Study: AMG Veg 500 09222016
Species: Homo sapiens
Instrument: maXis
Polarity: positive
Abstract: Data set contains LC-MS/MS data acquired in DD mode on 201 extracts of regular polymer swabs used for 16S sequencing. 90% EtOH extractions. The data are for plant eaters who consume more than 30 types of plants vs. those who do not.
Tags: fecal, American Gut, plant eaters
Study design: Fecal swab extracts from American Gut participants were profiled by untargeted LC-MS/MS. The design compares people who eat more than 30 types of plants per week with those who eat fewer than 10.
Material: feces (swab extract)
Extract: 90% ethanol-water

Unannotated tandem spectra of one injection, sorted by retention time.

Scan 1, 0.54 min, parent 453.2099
122.0802	8
133.0873	5
148.1060	6
173.1609	5
192.0468	9
199.9953	5
200.8368	8
240.9864	6
246.0444	6
254.1389	5
309.1444	6
322.1035	5
332.1754	7
351.0323	7
357.8274	6
393.2107	25
409.1695	13
451.1437	12
451.2163	126
453.2095	999

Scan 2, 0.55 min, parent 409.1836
122.0750	10
140.0788	9
177.0619	9
183.0828	7
208.2052	8
216.9826	11
227.1385	9
231.9659	8
254.1658	8
342.8508	8
349.1834	24
406.9797	8
407.1874	180
409.1828	999

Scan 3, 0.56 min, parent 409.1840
89.0586	12
113.0782	10
120.0789	9
145.0203	8
159.0865	9
166.0759	17
189.1188	7
196.1378	10
197.9947	7
217.0734	7
223.0708	10
237.1198	7
253.1180	9
318.0546	7
319.1200	10
349.1921	32
350.1818	7
367.0993	9
368.0036	9
407.0870	13
407.1889	131
409.1821	999

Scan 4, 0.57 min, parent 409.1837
86.0998	5
114.0587	5
117.0700	6
120.0825	7
173.0659	6
175.1097	12
182.0883	6
251.9227	6
259.1540	5
276.1161	7
291.0688	6
296.0837	5
306.1241	6
307.1487	7
339.2249	8
349.1849	17
361.8174	5
387.0997	8
390.1808	7
407.0967	6
407.1884	116
409.1835	999

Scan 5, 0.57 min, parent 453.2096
115.9881	6
138.0505	5
166.0839	9
174.0982	7
176.0156	5
210.0151	5
233.0683	6
259.0859	5
341.1909	6
359.2418	7
393.2131	17
410.8700	6
451.1247	11
451.2112	106
453.2094	999

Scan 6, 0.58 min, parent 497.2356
120.0827	7
149.1625	5
155.0627	8
203.1377	6
235.1114	6
250.0561	6
255.0911	6
279.1347	5
327.2064	5
359.0772	5
381.0567	5
392.2021	6
393.9944	6
437.2362	16
452.1783	5
453.2030	13
495.1540	10
495.2431	64
497.2358	999

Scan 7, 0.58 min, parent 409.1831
84.0410	8
121.0844	8
130.0437	10
134.0689	10
141.0625	11
166.0835	25
199.0556	12
201.0912	13
204.0178	8
206.1974	9
217.1562	10
231.0851	13
232.0951	9
268.7733	9
269.1033	11
339.2222	19
349.1634	9
359.2427	30
392.1268	9
407.0840	9
407.1860	152
409.1820	999

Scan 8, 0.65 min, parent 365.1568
120.0833	41
130.9600	25
136.0315	26
138.0916	22
173.1638	27
185.0913	26
305.1547	38
337.1983	30
362.2787	28
363.1626	519
365.1575	999

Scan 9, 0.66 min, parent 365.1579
211.1295	23
305.1512	46
306.1545	33
363.1629	530
365.1573	999

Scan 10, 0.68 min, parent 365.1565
89.0585	35
106.0495	23
116.0953	27
121.0441	33
133.0827	28
144.0467	24
144.0805	26
158.0732	24
166.0852	32
257.1536	23
269.0711	25
305.1548	44
306.1550	41
321.2131	24
331.1866	28
337.2071	28
348.1622	29
357.2271	33
360.0728	23
362.7006	23
363.1624	506
365.1573	999

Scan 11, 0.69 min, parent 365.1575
120.0787	30
150.0866	31
251.1666	33
305.1534	35
337.2074	28
362.6946	65
363.0696	33
363.1613	632
363.2433	30
365.1581	999

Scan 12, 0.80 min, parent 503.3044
89.0578	838
90.0607	183
95.0818	135
97.0318	135
128.8957	168
133.0858	999
134.0426	165
156.9227	143
177.1128	680
195.1216	165
207.0627	150
221.1387	143
265.1603	165
276.1499	161
277.9877	132
286.0955	135
349.1743	194
361.9117	139
371.2232	150
459.2946	132
500.2202	263
503.3078	157

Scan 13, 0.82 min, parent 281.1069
82.0800	50
83.0832	71
89.0576	81
110.0703	162
112.0873	42
122.0715	174
123.0779	580
124.0823	153
130.0813	42
136.0745	130
144.0501	54
146.1025	49
165.0794	50
195.1259	47
223.0561	43
241.0349	44
244.1035	44
253.1148	44
264.0540	43
265.2515	47
279.2296	46
281.1050	999

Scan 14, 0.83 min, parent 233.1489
86.0912	195
88.0374	270
97.0613	240
100.9885	293
119.0021	225
132.0986	999
133.0993	331
142.0772	225
147.1035	248
161.0116	225
169.1296	383
169.9215	256
176.9874	218
186.1098	218
187.1455	353
188.1414	331
204.9625	240
205.0173	278
212.9500	240
217.1226	368
227.9624	256
231.0816	526

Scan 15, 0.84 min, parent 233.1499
82.0654	75
86.0944	305
87.0990	85
98.0620	138
130.0864	90
131.9716	60
132.1019	271
142.0819	41
161.0963	44
163.0291	94
170.1109	73
186.0821	102
187.1461	549
188.0509	82
188.1480	82
201.1198	46
206.1029	63
215.1362	157
223.0539	99
231.0815	65
233.1506	999

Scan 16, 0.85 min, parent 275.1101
86.0953	85
109.0997	122
114.0361	91
118.0673	119
121.0166	79
123.0777	143
130.0725	107
132.0781	104
133.0578	122
144.0608	110
153.1242	107
163.0372	88
166.9568	76
186.1002	107
198.0995	110
199.1458	116
200.8963	100
207.0558	119
213.1124	91
241.8830	76
257.0819	76
275.1105	999

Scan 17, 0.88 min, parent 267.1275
81.0421	52
97.9663	59
111.9858	49
113.9656	87
122.0714	999
123.0780	376
124.0828	131
126.0372	52
130.0889	61
144.0496	286
145.0500	114
148.9713	70
151.0936	50
152.9825	55
154.9777	55
166.0538	59
175.1563	56
180.0691	67
182.9826	58
243.0757	55
249.1326	55
267.1296	431

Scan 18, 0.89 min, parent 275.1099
99.9869	99
103.0709	106
116.0774	171
118.9458	84
121.1055	139
131.0504	79
146.9050	114
149.0007	106
166.9469	84
182.0909	79
185.0034	101
185.1281	119
187.7867	79
202.0866	82
205.0372	114
226.0755	84
230.0002	131
241.0551	124
243.2508	79
247.0198	79
273.2530	134
275.1095	999

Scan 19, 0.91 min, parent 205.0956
118.0666	87
132.0765	96
136.9518	160
146.0600	369
173.0853	93
177.1017	87
183.0476	96
188.0724	999
189.0772	157

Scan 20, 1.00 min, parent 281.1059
110.0693	101
122.0722	96
123.0785	721
124.0864	94
136.0738	95
217.0570	30
240.0296	32
253.1118	33
281.1064	999

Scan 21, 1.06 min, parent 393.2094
133.1067	30
149.0235	116
149.0781	24
150.0312	24
150.0760	29
156.9907	35
167.0341	82
193.0598	26
233.9961	25
268.0518	33
280.2280	31
293.1304	28
306.0256	29
329.1790	45
337.8283	28
347.1891	26
365.1938	63
369.2058	27
389.2508	44
391.0830	29
391.1883	49
393.2095	999

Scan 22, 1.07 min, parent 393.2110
115.9627	47
149.0205	109
159.0405	32
189.0343	27
193.0891	31
208.9739	30
242.0159	28
251.0527	27
254.0844	29
259.0188	33
277.0914	32
282.1186	32
342.6605	37
343.9518	30
345.1903	50
347.1857	48
348.1933	32
353.1176	29
365.2164	45
375.2333	33
391.1818	48
393.2070	999

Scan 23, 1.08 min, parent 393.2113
136.1104	24
149.0232	146
180.0612	27
190.8436	27
199.1680	36
221.0588	27
227.1861	29
232.1411	33
241.1875	33
268.1589	27
277.0875	31
300.0673	31
300.9042	29
311.1664	24
325.1249	33
329.1801	36
331.1548	44
347.1882	50
365.1967	35
368.2049	31
374.0301	24
393.2092	999

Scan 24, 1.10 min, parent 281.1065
82.0526	71
89.0598	34
97.0968	41
110.0730	61
115.9814	32
116.0634	68
122.0717	119
122.1330	35
123.0775	763
124.0835	75
136.0768	58
144.0503	32
149.1306	38
165.0782	94
279.1377	37
279.1649	33
281.1063	999

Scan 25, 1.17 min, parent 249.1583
77.0411	217
84.9624	135
109.9925	168
112.0396	160
124.9868	119
136.0547	70
136.0747	999
151.9769	45
154.0774	123
178.0269	172
181.0391	106
197.0129	135
200.0321	172
221.0354	98
230.0638	65
245.0742	151

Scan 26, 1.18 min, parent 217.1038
121.0657	462
127.0326	492
132.0996	522
174.9215	731
199.1743	626
200.1274	999
212.9566	492

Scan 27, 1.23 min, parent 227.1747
89.0577	196
112.9725	129
113.9637	112
114.0925	999
118.9996	119
128.9456	115
131.9699	224
134.9807	91
135.9471	80
136.0745	105
158.9731	108
159.9651	87
174.9812	80
177.0493	168
178.9826	105
181.9488	87
183.1749	199
204.9658	119
205.0180	80
208.1733	122
212.1506	112
223.0493	101

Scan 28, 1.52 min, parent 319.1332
85.0993	120
145.0994	177
151.0865	138
155.9767	159
174.1133	99
183.0864	106
185.1282	131
186.8998	128
186.9329	117
198.9306	99
204.1340	99
211.0852	113
227.1918	113
246.1170	110
261.1273	142
275.0897	135
285.9010	106
287.0724	142
294.0410	117
317.1100	142
317.2086	333
319.1342	999

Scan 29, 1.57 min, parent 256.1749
89.0611	556
97.0650	155
133.0826	412
159.0340	120
163.1394	136
169.9316	152
180.8879	117
194.9229	175
195.1242	237
197.0736	152
199.0785	140
199.1010	144
206.0298	128
210.1205	155
219.2093	163
220.9316	183
237.1432	163
238.0663	120
239.1468	999
241.0791	187
251.0437	140
256.1712	132

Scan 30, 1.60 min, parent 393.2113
110.9892	35
144.0772	40
149.0237	99
183.0131	35
183.8676	29
191.0497	29
212.1293	30
250.1347	42
284.1197	41
305.0677	32
312.1460	39
327.1741	30
331.1749	35
347.1795	35
348.4051	29
349.0258	37
349.1488	31
355.2176	32
356.1452	30
367.2036	33
372.1193	35
393.2062	999

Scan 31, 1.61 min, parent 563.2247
110.0721	94
123.0784	708
124.0856	999
134.1111	94
139.1062	109
144.1474	99
201.1080	101
249.1413	96
253.1161	276
265.1165	99
275.0949	109
281.1131	104
283.1295	116
332.7120	91
337.2034	106
339.0013	144
339.2295	106
355.2053	124
434.4594	104
442.1717	91
545.2217	243
563.2232	989

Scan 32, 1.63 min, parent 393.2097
77.0072	25
111.0821	22
120.0768	24
149.0221	134
163.0053	27
164.9939	35
167.0477	25
190.0304	25
221.0692	24
223.0642	23
267.2752	23
277.9370	25
278.1623	26
299.0637	22
329.1790	35
331.1686	23
347.1774	29
347.1924	34
353.0458	32
359.2610	29
365.2026	26
393.2083	999

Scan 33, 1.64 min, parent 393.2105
134.0553	21
149.0199	21
154.9420	21
157.0615	34
177.1746	27
241.0566	26
249.1718	19
261.1062	19
269.0793	23
278.1028	19
285.0989	20
299.0753	21
303.1833	19
327.1695	38
329.1751	57
331.2173	20
347.1857	56
357.1998	22
357.2487	19
365.2000	42
366.1962	20
393.2109	999

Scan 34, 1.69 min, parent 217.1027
144.0801	495
145.0591	110
152.9942	164
185.0502	133
195.0059	115
217.1033	999

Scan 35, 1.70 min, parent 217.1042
88.9674	120
94.0632	113
99.0448	144
132.9945	124
144.0777	459
151.9426	323
152.9544	128
154.1122	136
155.0739	202
176.9776	187
190.1208	124
212.9486	214
217.1013	999

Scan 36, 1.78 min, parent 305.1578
116.9625	40
121.0962	49
130.0715	41
140.9494	44
142.0739	43
146.0824	66
165.0503	41
165.1694	40
168.0575	38
182.1202	75
199.1716	60
204.1402	38
214.1363	38
221.0670	61
237.8898	70
247.1514	78
263.1316	47
278.9187	40
280.9210	52
298.8776	66
303.1429	87
305.1557	999

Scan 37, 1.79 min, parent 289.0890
87.1022	56
105.0350	67
107.0539	100
133.9683	71
133.9863	87
136.0704	69
138.0517	51
150.0935	76
155.0214	87
171.0894	71
181.9933	51
183.1674	65
186.1129	85
198.9991	82
202.8887	56
214.0529	67
228.0701	80
231.0792	71
236.9691	47
249.1481	82
287.1231	89
289.0864	999

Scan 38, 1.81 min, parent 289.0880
85.0973	102
97.9949	111
107.0461	97
112.0867	91
115.0041	77
122.0708	83
130.0905	154
151.0337	94
158.0157	111
163.9777	74
164.0705	77
168.9169	94
174.1123	74
174.9090	91
215.1207	80
222.0181	137
236.0072	114
245.1082	145
248.9438	117
286.8799	68
287.1092	85
289.0902	999

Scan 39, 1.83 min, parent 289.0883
107.0506	220
108.0543	126
113.0572	170
123.0088	104
130.0843	107
141.1265	110
143.1156	116
143.9861	119
144.0953	101
176.1080	110
193.8508	107
199.0341	104
209.0739	157
216.0582	107
218.0802	119
237.0125	101
245.9866	110
271.1085	236
272.1172	113
272.2002	148
287.0559	135
289.0923	999

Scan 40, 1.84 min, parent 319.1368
128.1068	136
133.9892	107
162.0956	43
184.0586	59
187.0305	123
188.0056	123
207.0632	91
210.9224	48
211.0898	37
211.1544	99
221.0672	85
222.1364	69
244.1498	80
245.0473	83
258.0321	99
264.1358	51
266.9120	61
267.8773	83
297.0114	93
301.0872	96
317.1263	40
319.1356	999

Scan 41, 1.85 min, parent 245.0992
84.0788	137
86.0980	232
107.0841	223
123.0908	163
129.0213	193
145.0437	133
161.0947	116
173.0280	159
174.1378	111
175.0222	90
184.0947	116
185.1557	163
202.9468	167
206.9853	111
207.1445	163
207.8435	47
216.9659	77
226.1781	90
239.0772	184
245.1025	999

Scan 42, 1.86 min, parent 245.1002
76.9435	65
79.0513	103
86.0959	93
114.0622	69
122.0652	50
130.0484	79
145.0574	108
160.0837	112
168.1538	57
176.9291	31
182.0150	136
182.9654	53
200.0721	55
203.0143	91
206.9955	103
215.0529	79
222.0478	100
223.0303	86
226.1405	60
226.1789	41
245.1004	999

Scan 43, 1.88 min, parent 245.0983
79.9487	136
95.0850	72
123.0793	103
131.0461	69
136.9051	55
141.0011	100
144.0827	111
155.0068	103
182.0176	375
203.0538	69
203.8845	105
223.1152	92
226.1799	83
234.9549	75
242.0948	61
245.0952	999

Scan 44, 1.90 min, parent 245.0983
86.0950	121
97.0093	172
113.9513	138
130.0628	138
141.0104	83
149.1023	131
156.0770	62
157.9858	148
207.1422	41
218.0568	107
221.0309	121
222.9327	52
227.1814	83
245.0977	999

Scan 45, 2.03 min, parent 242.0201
114.0553	67
117.0564	76
118.0530	109
142.0461	111
148.0800	86
152.9995	113
162.0119	121
179.1391	76
180.0207	999
181.0220	220
182.0002	173
195.0488	69
195.1113	62
196.1155	64
198.0928	59
201.0623	81
225.0411	74
226.0602	54

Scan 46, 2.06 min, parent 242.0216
85.0999	129
95.0859	163
118.0735	212
120.9492	148
129.9988	87
131.9728	95
137.0127	114
145.0491	102
154.0405	114
157.8267	68
162.0143	140
163.0161	129
174.9697	155
178.0928	121
180.0203	999
181.0207	144
181.9997	95
189.0153	132
195.0572	166
207.0564	98
214.9297	114

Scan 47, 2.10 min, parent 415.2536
89.0555	495
110.0283	168
110.0695	228
111.0407	151
115.0408	155
120.0815	211
130.0511	168
133.0831	999
177.1109	586
178.1179	301
179.0780	159
180.0341	159
194.0807	151
203.0557	172
203.1346	168
221.1411	215
282.0487	159
291.1394	159
309.0131	172
336.6563	164
377.1193	181
413.2626	331

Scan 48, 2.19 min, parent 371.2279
86.0947	135
87.0428	108
89.0586	891
95.0824	62
113.0605	84
123.0725	51
124.0853	93
129.0531	88
133.0851	999
134.0901	52
147.0711	59
177.1127	250
178.1146	73
191.1212	54
196.1013	57
246.1064	63
250.1331	80
302.9221	56
327.1975	95
328.1925	52
364.2374	55
371.2309	234

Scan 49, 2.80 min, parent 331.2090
79.0539	12
93.0672	11
99.0420	8
112.1104	12
133.0611	13
159.0949	10
160.1346	24
184.0820	9
191.0335	14
191.1248	9
209.0839	11
242.1252	9
253.0945	9
257.0984	11
269.1174	12
271.8212	8
277.2169	13
311.1268	10
315.1619	8
329.1176	13
329.1922	151
331.2091	999

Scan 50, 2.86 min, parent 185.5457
106.0610	50
107.0718	189
108.0788	59
134.0449	49
136.0756	322
137.0172	60
166.0190	999
167.0200	101

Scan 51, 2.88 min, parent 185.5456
106.0639	67
107.0728	147
122.0594	48
136.0752	367
166.0187	999
167.0239	94
168.0162	42

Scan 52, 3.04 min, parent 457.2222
87.0433	139
89.0582	295
95.0479	552
109.0979	125
119.0838	190
131.0866	277
133.0844	290
145.0990	192
194.1047	170
199.1335	159
207.0740	170
207.1202	129
215.0869	139
227.1814	275
237.1263	147
267.1081	166
351.2001	302
381.1715	259
439.1982	255
440.2078	141
455.3149	125
457.2230	999

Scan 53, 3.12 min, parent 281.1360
81.0715	162
96.8974	96
106.0622	100
109.0998	207
121.1001	164
123.1150	86
127.0742	82
145.0991	123
149.1328	80
159.1218	92
161.0962	78
162.9958	78
169.0492	94
175.1549	94
184.0863	98
187.0625	84
221.1154	659
222.1225	111
223.1310	82
262.2376	106
277.1102	98
281.1378	999

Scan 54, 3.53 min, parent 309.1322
109.0627	354
109.0996	130
111.0863	144
137.1319	120
149.1358	189
156.0886	134
175.1429	151
197.0670	127
216.1151	141
227.1882	141
237.1440	130
238.0422	134
249.1156	398
249.1467	432
250.1112	161
252.1662	151
280.1482	151
287.2640	124
307.1585	347
307.1889	213
307.2427	168
309.1299	999

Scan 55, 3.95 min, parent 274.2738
81.0717	10
85.1018	9
88.0745	52
89.0783	24
102.0886	11
103.0426	8
106.0867	108
159.1262	7
185.1393	14
212.2410	23
230.2469	18
231.2608	9
233.0660	11
249.1244	9
253.0965	11
254.2550	7
256.2645	55
257.1293	8
260.1199	8
264.1138	9
272.2222	10
274.2750	999

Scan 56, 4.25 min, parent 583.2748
87.0428	63
171.1387	150
521.2709	109
523.2534	115
581.2930	999
583.2740	905

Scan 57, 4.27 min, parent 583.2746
87.0438	40
95.0851	45
131.0840	41
145.1003	49
171.1383	89
201.1645	44
401.2299	63
461.2524	52
463.2304	42
521.2662	89
523.2548	70
581.2927	999
583.2739	872

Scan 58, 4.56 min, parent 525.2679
107.0859	23
121.1033	21
147.1154	41
199.1701	51
203.1797	35
345.2048	34
403.2494	23
405.2231	48
411.1622	46
463.2666	61
465.2452	186
466.2480	37
523.2878	507
525.2672	999

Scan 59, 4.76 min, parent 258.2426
212.2436	16
230.2475	399
240.2287	141
258.2430	999

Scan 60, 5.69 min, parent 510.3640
227.2007	999
228.2043	143
